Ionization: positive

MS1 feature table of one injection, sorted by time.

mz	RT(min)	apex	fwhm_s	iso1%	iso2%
673.644	16.36	5.5e1	5	-	-
740.719	16.36	3.1e1	4	-	-
485.358	16.36	2.9e1	5	-	-
505.445	16.36	2.6e1	4	-	-
355.288	16.36	2.4e1	4	-	-
630.604	16.37	1.1e2	3	-	-
609.622	16.37	8.7e1	8	-	-
496.486	16.37	7.4e1	11	-	-
589.547	16.37	6.4e1	7	-	-
441.333	16.37	4.1e1	4	-	-
507.474	16.37	3.6e1	5	-	-
748.796	16.37	3.4e1	5	-	-
772.779	16.37	2.6e1	7	-	-
495.484	16.37	2.5e1	4	-	-
536.518	16.38	1.1e2	13	-	-
643.606	16.38	5.1e1	6	-	-
685.427	16.38	2.0e1	4	-	-
574.537	16.39	1.0e2	14	-	-
686.653	16.39	8.3e1	6	-	-
558.503	16.39	5.7e1	12	-	-
482.473	16.39	5.3e1	5	-	-
184.996	16.39	4.9e1	6	-	-
362.927	16.39	4.6e1	10	-	-
554.571	16.40	1.1e2	7	-	-
638.656	16.40	1.1e2	6	-	-
595.607	16.40	1.0e2	11	-	-
699.662	16.40	4.5e1	8	-	-
493.455	16.40	2.4e1	4	-	-
149.941	16.40	1.4e1	5	-	-
670.628	16.41	5.3e1	5	-	-
182.971	16.41	1.3e1	3	-	-
619.610	16.41	9.8e1	7	-	-
539.534	16.41	6.5e1	5	-	-
533.487	16.41	3.9e1	6	-	-
146.980	16.41	3.6e1	5	-	-
468.455	16.41	3.3e1	5	-	-
676.676	16.42	1.0e2	4	-	-
508.493	16.42	6.2e1	5	-	-
158.967	16.42	6.1e1	6	-	-
611.634	16.42	5.3e1	5	-	-
338.349	16.42	5.3e1	6	-	-
530.462	16.42	3.5e1	5	-	-
661.647	16.43	8.2e1	5	-	-
508.486	16.43	7.5e1	7	-	-
520.498	16.43	7.1e1	3	-	-
511.504	16.43	4.2e1	3	-	-
658.637	16.44	8.8e1	5	-	-
546.506	16.44	6.5e1	4	-	-
793.576	16.44	6.2e1	4	-	-
655.600	16.44	4.7e1	8	-	-
140.999	16.44	2.1e1	4	-	-
774.788	16.44	2.0e1	4	-	-
567.568	16.45	9.7e1	16	-	-
581.590	16.45	8.9e1	6	-	-
605.580	16.45	8.8e1	4	-	-
672.639	16.45	8.0e1	4	-	-
688.678	16.45	7.0e1	5	-	-
677.677	16.45	6.7e1	4	-	-
265.968	16.45	5.2e1	4	-	-
716.721	16.45	4.9e1	6	-	-
492.463	16.45	4.5e1	3	-	-
524.527	16.46	1.1e2	4	-	-
642.601	16.46	8.2e1	5	-	-
712.682	16.46	4.9e1	6	-	-
484.491	16.46	4.7e1	3	-	-
693.700	16.46	3.6e1	5	-	-
743.724	16.46	3.0e1	4	-	-
624.635	16.46	1.2e2	9	-	-
540.552	16.46	9.1e1	4	-	-
563.547	16.46	7.1e1	6	-	-
514.539	16.46	4.6e1	3	-	-
146.986	16.46	4.4e1	15	-	-
170.099	16.46	2.4e1	5	-	-
341.274	16.46	1.9e1	4	-	-
612.183	16.47	4.5e1	5	-	-
593.592	16.48	1.0e2	5	-	-
657.600	16.48	6.3e1	3	-	-
701.658	16.48	5.0e1	7	-	-
616.580	16.49	1.2e2	4	-	-
630.597	16.49	1.0e2	4	-	-
626.586	16.49	6.0e1	4	-	-
313.236	16.49	1.8e1	7	-	-
186.148	16.49	1.7e1	3	-	-
659.631	16.50	6.9e1	6	-	-
639.657	16.50	6.0e1	4	-	-
498.495	16.50	6.0e1	5	-	-
635.639	16.51	9.5e1	10	-	-
560.520	16.51	7.8e1	3	-	-
629.586	16.51	5.0e1	6	-	-
695.598	16.51	3.1e1	3	-	-
102.090	16.51	1.8e1	3	-	-
454.431	16.51	1.8e1	3	-	-
619.601	16.52	8.9e1	5	-	-
614.558	16.52	8.7e1	9	-	-
645.618	16.52	7.8e1	15	-	-
586.533	16.52	6.7e1	6	-	-
504.455	16.52	3.4e1	7	-	-
103.962	16.52	2.2e1	4	-	-
413.269	16.52	6.7e1	4	-	-
694.709	16.52	6.0e1	5	-	-
537.519	16.52	5.8e1	8	-	-
484.498	16.52	3.3e1	5	-	-
537.926	16.52	1.6e1	3	-	-
633.615	16.53	9.1e1	25	-	-
692.708	16.53	9.0e1	5	-	-
686.665	16.53	7.6e1	6	-	-
158.971	16.53	7.4e1	21	-	-
675.667	16.53	6.2e1	7	-	-
573.518	16.53	5.4e1	5	-	-
547.502	16.53	5.2e1	5	-	-
611.610	16.53	5.0e1	6	-	-
551.541	16.54	6.1e1	5	-	-
629.571	16.54	5.4e1	5	-	-
668.620	16.54	4.7e1	7	-	-
498.906	16.54	4.3e1	3	-	-
139.994	16.54	3.3e1	3	-	-
102.085	16.54	2.3e1	5	-	-
662.671	16.55	1.2e2	10	-	-
652.669	16.55	1.0e2	3	-	-
565.562	16.55	6.8e1	5	-	-
556.582	16.55	5.9e1	3	-	-
486.503	16.55	2.9e1	5	-	-
638.661	16.56	9.8e1	4	-	-
673.635	16.56	6.3e1	4	-	-
756.724	16.56	2.7e1	5	-	-
365.111	16.56	2.0e1	5	-	-
595.593	16.57	9.4e1	9	-	-
506.469	16.57	4.7e1	6	-	-
602.562	16.57	9.8e1	9	-	-
663.648	16.57	7.1e1	3	-	-
508.495	16.57	5.8e1	4	-	-
700.684	16.57	5.6e1	3	-	-
681.655	16.57	5.2e1	5	-	-
482.462	16.57	5.0e1	8	-	-
679.665	16.57	4.9e1	6	-	-
699.690	16.57	3.5e1	5	-	-
607.602	16.58	9.8e1	4	-	-
548.522	16.58	8.9e1	7	-	-
510.510	16.58	7.5e1	7	-	-
563.538	16.58	7.3e1	6	-	-
631.598	16.58	6.6e1	3	-	-
671.630	16.58	5.9e1	9	-	-
561.515	16.58	5.4e1	4	-	-
521.483	16.58	4.4e1	10	-	-
538.533	16.59	1.1e2	4	-	-
491.432	16.59	3.4e1	8	-	-
509.481	16.59	3.2e1	6	-	-
136.021	16.59	2.4e1	5	-	-
610.631	16.60	1.2e2	6	-	-
616.589	16.60	1.1e2	8	-	-
664.682	16.60	9.8e1	7	-	-
581.579	16.60	9.1e1	10	-	-
430.923	16.60	9.0e1	22	-	-
158.970	16.60	8.1e1	4	-	-
686.654	16.60	7.9e1	6	-	-
560.515	16.60	7.6e1	11	-	-
706.699	16.60	7.5e1	3	-	-
716.699	16.60	6.0e1	6	-	-
528.547	16.60	4.5e1	5	-	-
484.486	16.60	4.5e1	4	-	-
468.464	16.60	3.2e1	5	-	-
588.549	16.61	1.0e2	6	-	-
623.620	16.61	9.6e1	15	-	-
597.597	16.61	7.1e1	4	-	-
600.557	16.61	7.1e1	4	-	-
684.649	16.61	6.0e1	4	-	-
535.504	16.61	5.5e1	5	-	-
714.683	16.61	5.4e1	7	-	-
393.308	16.61	4.2e1	3	-	-
487.381	16.61	3.1e1	4	-	-
560.522	16.62	7.4e1	6	-	-
601.563	16.62	6.3e1	8	-	-
501.391	16.62	2.2e1	4	-	-
644.621	16.63	1.0e2	8	-	-
144.989	16.63	9.4e1	9	-	-
718.698	16.63	5.2e1	3	-	-
530.460	16.63	4.5e1	4	-	-
355.296	16.63	2.9e1	4	-	-
536.524	16.63	1.0e2	4	-	-
680.672	16.63	6.7e1	5	-	-
406.329	16.63	6.3e1	6	-	-
537.516	16.63	6.1e1	4	-	-
711.669	16.63	3.2e1	5	-	-
591.571	16.64	9.4e1	8	-	-
702.663	16.64	6.0e1	5	-	-
582.589	16.65	1.2e2	3	-	-
664.671	16.65	9.4e1	4	-	-
572.517	16.65	4.9e1	5	-	-
399.317	16.65	3.0e1	3	-	-
539.539	16.66	6.5e1	6	-	-
683.618	16.66	4.7e1	5	-	-
709.654	16.66	4.0e1	6	-	-
385.302	16.66	2.6e1	4	-	-
605.591	16.67	9.3e1	11	-	-
688.674	16.67	8.9e1	5	-	-
628.588	16.67	8.2e1	6	-	-
466.443	16.67	2.1e1	7	-	-
554.570	16.68	9.9e1	6	-	-
565.548	16.68	8.5e1	10	-	-
617.586	16.68	8.3e1	5	-	-
510.498	16.68	7.6e1	4	-	-
532.500	16.68	4.4e1	3	-	-
609.610	16.68	9.7e1	6	-	-
542.571	16.68	4.1e1	4	-	-
545.465	16.68	4.1e1	4	-	-
752.697	16.68	3.1e1	10	-	-
762.755	16.68	2.6e1	7	-	-
581.591	16.69	9.4e1	3	-	-
556.572	16.69	5.4e1	3	-	-
667.587	16.69	3.6e1	4	-	-
710.602	16.69	2.2e1	5	-	-
773.772	16.69	2.1e1	4	-	-
841.794	16.69	2.0e1	3	-	-
645.614	16.70	7.5e1	4	-	-
561.514	16.70	6.7e1	4	-	-
619.594	16.71	9.6e1	12	-	-
672.653	16.71	9.4e1	5	-	-
484.487	16.71	5.5e1	7	-	-
146.989	16.71	4.5e1	15	-	-
634.867	16.71	3.4e1	5	-	-
607.604	16.72	1.1e2	7	-	-
642.608	16.72	7.4e1	7	-	-
643.603	16.72	6.0e1	3	-	-
724.674	16.72	4.3e1	4	-	-
449.376	16.72	2.0e1	7	-	-
158.970	16.73	9.3e1	5	-	-
656.618	16.73	7.0e1	3	-	-
406.333	16.73	6.7e1	4	-	-
498.508	16.73	4.9e1	8	-	-
407.343	16.73	2.8e1	5	-	-
479.405	16.73	2.3e1	4	-	-
664.669	16.73	1.1e2	4	-	-
536.522	16.73	9.8e1	6	-	-
631.592	16.73	7.5e1	8	-	-
716.713	16.73	6.6e1	5	-	-
537.522	16.73	6.3e1	7	-	-
587.529	16.73	5.9e1	12	-	-
710.661	16.73	4.6e1	4	-	-
593.584	16.74	9.7e1	22	-	-
588.547	16.74	9.0e1	7	-	-
484.248	16.74	2.8e1	5	-	-
663.488	16.74	2.4e1	5	-	-
610.621	16.75	1.2e2	6	-	-
642.593	16.75	8.3e1	9	-	-
265.965	16.75	7.5e1	5	-	-
563.533	16.75	7.5e1	4	-	-
551.531	16.75	7.3e1	11	-	-
478.453	16.75	3.1e1	4	-	-
562.535	16.76	1.1e2	9	-	-
605.576	16.76	8.8e1	4	-	-
629.588	16.76	6.6e1	8	-	-
712.684	16.76	4.6e1	2	-	-
566.891	16.76	4.2e1	4	-	-
468.459	16.76	3.2e1	4	-	-
486.261	16.76	2.8e1	7	-	-
661.640	16.77	8.3e1	10	-	-
677.675	16.77	7.2e1	11	-	-
583.598	16.77	7.1e1	5	-	-
512.524	16.77	6.6e1	5	-	-
566.901	16.77	4.9e1	4	-	-
662.662	16.78	1.1e2	6	-	-
548.522	16.78	1.0e2	17	-	-
581.584	16.78	9.7e1	7	-	-
678.692	16.78	9.2e1	9	-	-
607.580	16.78	9.1e1	4	-	-
510.505	16.78	8.0e1	5	-	-
144.988	16.78	7.3e1	14	-	-
627.582	16.78	5.8e1	5	-	-
758.758	16.78	3.4e1	3	-	-
103.961	16.78	2.3e1	4	-	-
588.559	16.79	8.7e1	5	-	-
575.525	16.79	7.8e1	4	-	-
589.543	16.79	7.6e1	3	-	-
601.537	16.79	6.0e1	4	-	-
488.412	16.79	1.8e1	5	-	-
660.646	16.80	1.1e2	12	-	-
672.643	16.80	9.2e1	9	-	-
633.608	16.80	9.0e1	2	-	-
716.699	16.80	5.9e1	7	-	-
607.601	16.81	1.1e2	5	-	-
540.543	16.81	9.7e1	8	-	-
565.557	16.81	7.6e1	4	-	-
586.543	16.81	6.9e1	4	-	-
684.636	16.81	6.1e1	5	-	-
583.584	16.81	6.0e1	3	-	-
754.739	16.81	2.5e1	4	-	-
536.172	16.82	1.2e2	4	-	-
602.570	16.82	1.2e2	9	-	-
630.604	16.82	1.2e2	4	-	-
623.618	16.82	8.7e1	5	-	-
406.340	16.82	7.3e1	4	-	-
732.745	16.82	4.6e1	4	-	-
624.645	16.83	1.2e2	5	-	-
536.517	16.83	9.6e1	6	-	-
539.534	16.83	6.7e1	5	-	-
616.578	16.84	1.1e2	11	-	-
652.685	16.84	7.2e1	4	-	-
714.691	16.84	6.6e1	10	-	-
102.089	16.84	2.7e1	8	-	-
645.607	16.84	1.1e2	6	-	-
690.695	16.84	7.9e1	6	-	-
715.679	16.84	5.3e1	3	-	-
443.340	16.84	3.6e1	4	-	-
621.622	16.85	1.1e2	6	-	-
637.647	16.85	9.4e1	6	-	-
629.581	16.85	7.4e1	4	-	-
730.726	16.85	4.8e1	5	-	-
649.643	16.86	9.9e1	8	-	-
656.624	16.86	8.1e1	5	-	-
549.523	16.86	7.2e1	9	-	-
553.549	16.86	6.6e1	6	-	-
703.680	16.86	5.7e1	3	-	-
495.474	16.86	4.3e1	8	-	-
129.996	16.86	3.4e1	9	-	-
554.564	16.87	1.1e2	8	-	-
540.556	16.87	8.6e1	4	-	-
586.534	16.87	6.7e1	3	-	-
520.487	16.87	5.5e1	4	-	-
504.456	16.87	3.3e1	3	-	-
616.590	16.88	1.2e2	5	-	-
607.593	16.88	1.1e2	5	-	-
371.306	16.88	5.1e1	5	-	-
747.754	16.88	3.0e1	5	-	-
603.562	16.89	8.9e1	3	-	-
574.540	16.89	8.9e1	8	-	-
614.558	16.89	7.6e1	10	-	-
691.703	16.89	6.8e1	6	-	-
657.605	16.89	6.3e1	8	-	-
559.498	16.89	5.6e1	4	-	-
728.720	16.89	5.2e1	5	-	-
509.485	16.89	4.8e1	8	-	-
170.096	16.89	1.4e1	3	-	-
663.659	16.90	8.1e1	5	-	-
265.969	16.90	7.4e1	13	-	-
362.935	16.90	7.0e1	9	-	-
740.674	16.90	3.6e1	5	-	-
524.520	16.90	1.1e2	16	-	-
647.628	16.90	1.0e2	12	-	-
430.924	16.90	9.9e1	4	-	-
605.579	16.90	9.9e1	7	-	-
623.628	16.90	9.9e1	11	-	-
659.636	16.90	9.6e1	4	-	-
510.498	16.90	6.9e1	2	-	-
695.654	16.90	4.8e1	4	-	-
511.526	16.90	3.7e1	5	-	-
186.155	16.90	1.7e1	3	-	-
652.668	16.91	1.0e2	7	-	-
672.648	16.91	8.3e1	6	-	-
534.497	16.91	7.7e1	6	-	-
537.528	16.91	7.6e1	5	-	-
496.484	16.91	6.0e1	4	-	-
498.914	16.91	4.7e1	6	-	-
562.533	16.92	1.0e2	9	-	-
645.607	16.92	7.8e1	2	-	-
673.642	16.92	6.9e1	9	-	-
615.549	16.92	6.8e1	3	-	-
551.545	16.92	6.4e1	5	-	-
531.442	16.92	5.3e1	6	-	-
547.508	16.92	4.9e1	6	-	-
566.891	16.92	4.9e1	6	-	-
588.549	16.93	1.1e2	10	-	-
631.584	16.93	9.3e1	5	-	-
659.622	16.93	8.5e1	8	-	-
546.509	16.93	6.4e1	5	-	-
630.607	16.94	1.2e2	7	-	-
563.538	16.94	6.8e1	5	-	-
547.491	16.94	5.0e1	7	-	-
802.809	16.94	3.3e1	6	-	-
480.422	16.94	2.6e1	4	-	-
540.542	16.95	1.0e2	2	-	-
158.969	16.95	9.5e1	9	-	-
688.667	16.95	8.9e1	11	-	-
666.693	16.95	6.4e1	4	-	-
482.471	16.95	4.2e1	4	-	-
492.453	16.95	3.1e1	7	-	-
484.264	16.95	2.6e1	3	-	-
469.925	16.95	2.9e1	4	-	-
565.551	16.96	7.9e1	5	-	-
304.316	16.98	5.4e1	4	-	-
726.696	16.98	4.4e1	3	-	-
268.272	16.99	8.2e1	3	-	-
198.191	16.99	4.1e1	5	-	-
193.165	17.00	6.6e1	4	-	-
376.322	17.00	5.9e1	3	-	-
653.672	17.00	4.4e1	4	-	-
685.442	17.01	7.5e1	6	-	-
391.291	17.01	2.3e1	3	-	-
211.177	17.01	6.8e1	5	-	-
556.577	17.03	6.6e1	2	-	-
522.511	17.05	1.1e2	6	-	-
146.982	17.05	2.9e1	4	-	-
526.537	17.06	1.1e2	3	-	-
716.700	17.06	8.1e1	4	-	-
601.553	17.06	8.1e1	5	-	-
714.694	17.06	7.7e1	4	-	-
393.311	17.06	6.5e1	5	-	-
722.747	17.06	4.9e1	6	-	-
613.525	17.06	3.9e1	6	-	-
591.570	17.06	1.0e2	3	-	-
583.599	17.06	9.3e1	7	-	-
